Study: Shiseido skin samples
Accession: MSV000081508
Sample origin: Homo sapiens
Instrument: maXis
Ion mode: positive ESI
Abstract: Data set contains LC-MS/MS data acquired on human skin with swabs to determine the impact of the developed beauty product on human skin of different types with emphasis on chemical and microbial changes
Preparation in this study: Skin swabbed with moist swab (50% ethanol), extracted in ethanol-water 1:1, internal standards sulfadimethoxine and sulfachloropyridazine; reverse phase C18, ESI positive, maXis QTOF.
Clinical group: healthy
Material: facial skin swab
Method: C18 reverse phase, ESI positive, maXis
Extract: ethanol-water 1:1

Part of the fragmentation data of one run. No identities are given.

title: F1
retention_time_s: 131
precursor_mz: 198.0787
# mz | rel. int. %
112.1119 | 3
132.0400 | 3
141.0452 | 3
145.0522 | 2
154.0567 | 10
163.0232 | 3
167.0626 | 3
176.0689 | 31
193.0820 | 4
198.0821 | 100

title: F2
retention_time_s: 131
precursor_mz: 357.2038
# mz | rel. int. %
89.0621 | 22
101.0595 | 18
101.0811 | 23
107.0692 | 15
133.0864 | 79
145.0849 | 100
189.1101 | 26
195.1198 | 21
251.1457 | 19
269.1562 | 13

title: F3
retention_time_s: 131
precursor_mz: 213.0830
# mz | rel. int. %
122.1028 | 4
138.9892 | 18
140.9462 | 14
154.0542 | 19
160.0557 | 100
167.0598 | 21
182.0715 | 60
190.9868 | 18
195.1156 | 10
211.0457 | 13

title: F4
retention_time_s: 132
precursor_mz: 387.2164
# mz | rel. int. %
102.0536 | 56
107.0680 | 95
132.0615 | 56
219.1254 | 49
251.0125 | 59
263.0591 | 67
307.1755 | 100
333.1543 | 49
347.8919 | 81
370.8813 | 83

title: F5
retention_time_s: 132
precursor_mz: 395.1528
# mz | rel. int. %
182.0610 | 23
219.0528 | 37
221.0399 | 27
299.0287 | 22
307.1082 | 26
314.8578 | 27
327.2070 | 27
351.1310 | 29
377.9817 | 22
393.1681 | 100

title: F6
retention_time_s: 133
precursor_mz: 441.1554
# mz | rel. int. %
219.0549 | 4
263.0783 | 13
307.1031 | 6
351.1317 | 7
395.1565 | 100
396.1623 | 18

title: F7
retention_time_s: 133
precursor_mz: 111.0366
# mz | rel. int. %
87.0023 | 5
98.5125 | 43
99.5301 | 100
108.5336 | 19

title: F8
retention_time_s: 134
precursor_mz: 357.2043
# mz | rel. int. %
89.0594 | 34
101.0593 | 32
133.0851 | 100
145.0868 | 47
151.0926 | 22
189.1154 | 22
195.1268 | 21
207.1202 | 12
251.1469 | 13
313.1804 | 16

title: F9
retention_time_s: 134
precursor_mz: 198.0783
# mz | rel. int. %
132.0427 | 2
145.0488 | 7
154.0580 | 5
167.0662 | 3
174.9723 | 2
175.0679 | 2
176.0691 | 21
176.9691 | 2
191.9420 | 2
198.0820 | 100

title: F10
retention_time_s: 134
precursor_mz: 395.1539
# mz | rel. int. %
101.0497 | 68
154.0580 | 86
237.0650 | 64
245.0617 | 83
294.8226 | 100
296.8248 | 89
317.1210 | 76
340.7544 | 73
351.1282 | 90
393.1822 | 89

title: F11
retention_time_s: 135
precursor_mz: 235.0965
# mz | rel. int. %
132.0494 | 38
145.0495 | 38
163.0284 | 31
167.0653 | 38
180.9158 | 39
182.0692 | 100
184.9360 | 42
198.0807 | 33
207.0522 | 52
219.0544 | 57

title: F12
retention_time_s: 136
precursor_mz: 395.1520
# mz | rel. int. %
123.1178 | 85
198.0804 | 90
207.0501 | 76
245.0723 | 78
307.0949 | 74
307.1206 | 89
336.1702 | 91
351.1300 | 80
392.8536 | 98
393.2041 | 100

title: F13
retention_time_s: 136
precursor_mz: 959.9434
# mz | rel. int. %
268.1275 | 88
366.2052 | 86
708.5408 | 99
750.8400 | 81
788.7318 | 61
817.4744 | 83
848.8577 | 94
872.8427 | 96
922.0062 | 64
950.6546 | 100

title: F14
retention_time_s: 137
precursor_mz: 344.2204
# mz | rel. int. %
89.0593 | 7
133.0851 | 15
177.1121 | 8
221.1384 | 2
283.1741 | 2
327.2001 | 100
328.2036 | 13
329.2053 | 2

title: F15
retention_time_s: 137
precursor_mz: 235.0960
# mz | rel. int. %
160.0525 | 9
167.0632 | 8
170.0553 | 5
175.0222 | 5
182.0694 | 23
188.0429 | 5
204.0837 | 4
207.0513 | 8
213.0910 | 7
235.0999 | 100

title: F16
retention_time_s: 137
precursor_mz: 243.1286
# mz | rel. int. %
132.1029 | 9
184.1391 | 20
197.1286 | 100
198.1345 | 17
198.9831 | 15
210.0868 | 8
212.9213 | 12
220.9543 | 7
224.0241 | 15

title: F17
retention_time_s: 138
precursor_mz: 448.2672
# mz | rel. int. %
99.0415 | 13
127.0465 | 15
188.0688 | 17
238.9042 | 14
261.0736 | 13
379.1650 | 18
414.8851 | 13
428.8347 | 14
431.2455 | 100
432.2472 | 51

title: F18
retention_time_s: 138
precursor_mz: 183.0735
# mz | rel. int. %
117.0373 | 1
126.0436 | 1
139.0520 | 8
145.0171 | 1
148.0544 | 2
152.0580 | 1
159.9682 | 2
161.0629 | 23
163.0252 | 2
183.0766 | 100

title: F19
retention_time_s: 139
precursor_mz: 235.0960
# mz | rel. int. %
130.8625 | 12
154.0536 | 15
160.0567 | 26
163.0263 | 16
167.0654 | 28
182.0693 | 81
204.0537 | 14
204.0838 | 21
213.0826 | 16
235.0975 | 100

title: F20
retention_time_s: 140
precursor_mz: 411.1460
# mz | rel. int. %
189.0432 | 4
207.0500 | 3
215.0604 | 2
233.0686 | 10
251.0795 | 8
277.0936 | 9
321.1213 | 11
365.1482 | 100
366.1530 | 17
367.1497 | 3

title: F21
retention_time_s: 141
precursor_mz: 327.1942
# mz | rel. int. %
89.0599 | 29
133.0852 | 100
134.0873 | 6
177.1108 | 46
199.0753 | 2
221.1358 | 7
239.1458 | 5
283.1728 | 7
298.1158 | 3
320.9699 | 3

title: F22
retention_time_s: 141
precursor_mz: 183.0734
# mz | rel. int. %
126.0423 | 28
139.0487 | 38
141.9623 | 14
145.0549 | 19
145.9890 | 14
148.0553 | 16
159.9687 | 100
160.9643 | 13
161.0652 | 62
177.9775 | 17

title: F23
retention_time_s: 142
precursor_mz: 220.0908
# mz | rel. int. %
123.0383 | 11
145.0465 | 11
152.0596 | 23
154.0564 | 34
163.0279 | 12
171.0298 | 12
176.0701 | 51
181.0403 | 14
198.0794 | 100
202.9805 | 11

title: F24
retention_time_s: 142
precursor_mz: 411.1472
# mz | rel. int. %
112.0382 | 19
182.1376 | 15
188.9874 | 23
234.0787 | 20
300.9131 | 18
365.1421 | 100
366.1505 | 30
370.8777 | 23
391.1828 | 33
409.1919 | 44

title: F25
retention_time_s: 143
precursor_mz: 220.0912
# mz | rel. int. %
132.0419 | 22
152.0559 | 12
154.0560 | 14
167.0624 | 51
176.0680 | 68
189.0441 | 12
197.2443 | 11
198.0488 | 13
198.0820 | 100
207.0534 | 15

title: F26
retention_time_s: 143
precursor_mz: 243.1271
# mz | rel. int. %
85.0678 | 11
86.0958 | 16
132.1002 | 48
133.1059 | 13
152.1047 | 16
197.1282 | 100
198.1260 | 14
199.1803 | 12
215.0130 | 10
225.1265 | 17

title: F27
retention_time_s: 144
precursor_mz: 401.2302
# mz | rel. int. %
89.0609 | 32
101.0613 | 18
133.0846 | 100
145.0861 | 34
177.1118 | 66
178.1172 | 23
189.1055 | 24
195.1194 | 21
215.1372 | 18
233.1319 | 18

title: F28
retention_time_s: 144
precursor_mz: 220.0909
# mz | rel. int. %
145.0481 | 7
154.0556 | 18
167.0666 | 5
168.0705 | 5
176.0677 | 10
176.8969 | 6
189.0722 | 6
198.0820 | 27
207.0502 | 6
220.0940 | 100

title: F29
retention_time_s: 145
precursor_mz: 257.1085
# mz | rel. int. %
133.0865 | 10
139.0480 | 13
160.0546 | 38
161.0623 | 10
167.0634 | 26
175.0272 | 11
182.0698 | 100
204.0872 | 39
235.0960 | 17
239.1435 | 14

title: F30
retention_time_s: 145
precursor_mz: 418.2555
# mz | rel. int. %
133.0864 | 17
145.0853 | 9
177.1087 | 6
195.1212 | 5
215.1473 | 4
247.8869 | 4
340.9048 | 4
397.1152 | 4
401.2387 | 100
402.2406 | 20

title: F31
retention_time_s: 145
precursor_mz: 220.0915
# mz | rel. int. %
145.0520 | 49
152.0585 | 17
152.0767 | 9
154.0548 | 15
167.0623 | 56
184.9682 | 10
198.0796 | 9
207.0573 | 6
210.0656 | 8
220.0935 | 100

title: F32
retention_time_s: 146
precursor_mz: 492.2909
# mz | rel. int. %
133.0830 | 14
159.1236 | 9
217.1035 | 9
416.2305 | 9
423.2186 | 18
445.2049 | 22
446.2092 | 8
475.2749 | 100
476.2780 | 47
492.2935 | 20

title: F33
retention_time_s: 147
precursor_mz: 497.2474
# mz | rel. int. %
93.0687 | 65
241.1430 | 93
303.8805 | 100
374.3437 | 93
399.6849 | 90
402.3887 | 80
408.0569 | 66
444.8322 | 73
453.1650 | 79
490.0158 | 96

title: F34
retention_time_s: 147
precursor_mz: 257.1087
# mz | rel. int. %
99.0446 | 16
167.0662 | 30
182.0691 | 100
189.0763 | 37
199.1083 | 17
204.0796 | 46
205.0865 | 28
211.0883 | 16
227.0304 | 19
252.9667 | 26

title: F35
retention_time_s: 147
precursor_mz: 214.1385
# mz | rel. int. %
95.0847 | 10
109.0652 | 9
112.1123 | 11
147.0370 | 14
168.1365 | 100
169.1396 | 23
191.0627 | 8
205.0112 | 12
206.9154 | 7
214.1403 | 69

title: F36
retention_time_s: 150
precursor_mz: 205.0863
# mz | rel. int. %
139.0538 | 3
145.0139 | 2
152.0593 | 3
161.0626 | 15
179.0188 | 2
181.0348 | 3
183.0776 | 28
189.0445 | 3
190.0462 | 4
205.0899 | 100

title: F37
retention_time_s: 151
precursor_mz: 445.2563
# mz | rel. int. %
89.0610 | 24
133.0842 | 20
141.0944 | 12
163.0938 | 23
177.1208 | 14
195.1208 | 13
265.1385 | 25
295.1736 | 13
401.2303 | 12
445.2624 | 100

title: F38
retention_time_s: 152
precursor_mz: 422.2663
# mz | rel. int. %
109.0384 | 31
305.0896 | 21
314.0346 | 22
341.2332 | 22
344.3513 | 23
393.0139 | 23
407.1842 | 21
420.1686 | 23
420.2516 | 19
422.2709 | 100

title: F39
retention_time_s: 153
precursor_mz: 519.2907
# mz | rel. int. %
107.0716 | 8
133.0846 | 17
195.1188 | 11
245.1337 | 8
269.1583 | 9
424.1611 | 9
508.0036 | 8
516.2426 | 19
517.2535 | 15
519.2970 | 100

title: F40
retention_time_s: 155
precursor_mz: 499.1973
# mz | rel. int. %
207.0545 | 5
231.0544 | 3
233.0683 | 16
251.0791 | 12
277.0903 | 10
321.1210 | 4
347.1373 | 4
409.1774 | 6
453.2008 | 100
454.2034 | 23

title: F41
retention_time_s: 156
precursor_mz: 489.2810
# mz | rel. int. %
133.0888 | 28
145.0839 | 24
175.0959 | 15
177.1082 | 27
189.0397 | 20
207.1246 | 15
239.1449 | 21
415.2643 | 16
453.2014 | 57
489.2850 | 100

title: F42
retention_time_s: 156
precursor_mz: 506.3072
# mz | rel. int. %
89.0589 | 8
133.0858 | 21
301.1403 | 22
421.0000 | 9
437.2389 | 100
438.2382 | 14
440.0608 | 8
459.2072 | 13
489.2908 | 91
490.2923 | 31

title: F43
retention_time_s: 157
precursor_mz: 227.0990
# mz | rel. int. %
123.0360 | 10
145.0095 | 10
155.0239 | 10
161.0643 | 44
163.0276 | 9
183.0743 | 48
189.0443 | 27
205.0881 | 100
207.0542 | 40
225.0643 | 9

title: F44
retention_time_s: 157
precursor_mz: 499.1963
# mz | rel. int. %
231.0511 | 10
245.8731 | 12
271.0771 | 9
303.1195 | 9
432.8705 | 9
453.1974 | 100
454.2032 | 20
459.9344 | 12
481.3378 | 9
497.2568 | 11

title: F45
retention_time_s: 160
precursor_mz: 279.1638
# mz | rel. int. %
86.0939 | 100
87.1015 | 59
166.0861 | 53
170.0616 | 60
219.0556 | 76
233.1617 | 64
249.0720 | 91
251.0790 | 83
265.9405 | 71
270.9245 | 68

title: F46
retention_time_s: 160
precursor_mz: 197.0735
# mz | rel. int. %
155.0223 | 10
174.9719 | 33
178.9968 | 15
197.0772 | 100

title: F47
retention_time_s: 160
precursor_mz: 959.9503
# mz | rel. int. %
387.1413 | 26
630.3109 | 21
703.6684 | 23
732.3332 | 17
762.1828 | 26
769.9732 | 17
784.8180 | 15
950.0247 | 17
958.0038 | 19
959.9526 | 100

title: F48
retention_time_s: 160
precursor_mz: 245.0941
# mz | rel. int. %
84.9577 | 18
115.9560 | 12
183.9442 | 22
189.1463 | 8
205.0143 | 6
207.0310 | 10
218.0765 | 7
245.0969 | 100

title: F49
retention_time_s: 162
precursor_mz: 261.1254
# mz | rel. int. %
101.0580 | 30
111.0425 | 52
129.0455 | 30
149.0211 | 30
168.9935 | 28
202.9482 | 32
222.9309 | 100
233.0709 | 42
242.0775 | 31
259.1122 | 32

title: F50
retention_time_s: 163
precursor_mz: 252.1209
# mz | rel. int. %
85.0995 | 9
133.0794 | 14
180.0397 | 16
197.8869 | 9
198.9257 | 27
216.1327 | 8
216.9339 | 30
228.9637 | 14
234.9538 | 100
242.1283 | 10

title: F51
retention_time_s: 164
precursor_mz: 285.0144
# mz | rel. int. %
92.0483 | 9
130.0124 | 4
156.0091 | 100
157.0150 | 13
158.0080 | 4
173.0132 | 6
191.9644 | 4
266.8885 | 6
268.0573 | 4
283.1613 | 6

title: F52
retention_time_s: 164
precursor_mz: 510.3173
# mz | rel. int. %
112.1067 | 62
113.1130 | 60
167.1035 | 57
181.0859 | 60
236.9630 | 66
415.5042 | 48
427.9158 | 68
440.1950 | 60
480.4765 | 71
498.4951 | 100

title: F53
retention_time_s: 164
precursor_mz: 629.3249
# mz | rel. int. %
237.0669 | 55
239.0880 | 42
297.9430 | 55
462.3391 | 53
567.2968 | 100
568.7864 | 45
571.3054 | 44
606.6953 | 50
623.7623 | 47
627.3286 | 56

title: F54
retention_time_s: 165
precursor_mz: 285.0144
# mz | rel. int. %
96.0407 | 3
108.0437 | 10
132.0116 | 4
156.0100 | 100
157.0102 | 8
158.0065 | 4
172.9606 | 3
234.9091 | 3
266.0816 | 4
267.2663 | 3

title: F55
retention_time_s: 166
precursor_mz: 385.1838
# mz | rel. int. %
167.0400 | 14
275.1561 | 16
279.1643 | 16
290.8955 | 20
310.9168 | 15
312.8380 | 17
341.1280 | 12
356.9161 | 12
357.8945 | 11
385.1890 | 100

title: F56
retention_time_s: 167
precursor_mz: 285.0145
# mz | rel. int. %
92.0452 | 7
108.0435 | 12
111.1117 | 7
138.0502 | 9
156.0114 | 100
156.0416 | 8
156.9985 | 7
193.0609 | 10
258.9775 | 8
266.0765 | 9

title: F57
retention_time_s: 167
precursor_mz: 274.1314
# mz | rel. int. %
111.0409 | 35
145.0651 | 42
154.0751 | 36
169.0485 | 42
197.0183 | 28
197.0853 | 63
198.0920 | 43
218.9417 | 27
251.1110 | 100
263.0988 | 70

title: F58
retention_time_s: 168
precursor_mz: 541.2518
# mz | rel. int. %
183.0540 | 11
287.0775 | 10
302.8184 | 12
367.3497 | 11
387.0630 | 10
433.9321 | 12
481.2539 | 18
484.0702 | 8
507.4967 | 31
539.2669 | 100

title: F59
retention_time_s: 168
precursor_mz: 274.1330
# mz | rel. int. %
102.0967 | 11
163.0287 | 12
175.0937 | 12
193.0585 | 12
197.0800 | 12
215.1527 | 12
220.1088 | 15
226.0382 | 13
233.0554 | 11
274.1356 | 100

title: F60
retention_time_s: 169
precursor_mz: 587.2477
# mz | rel. int. %
233.0674 | 31
251.0748 | 13
277.0939 | 14
388.9613 | 11
512.4036 | 10
521.8443 | 9
541.2538 | 100
542.2615 | 27
585.1550 | 11
585.3149 | 14
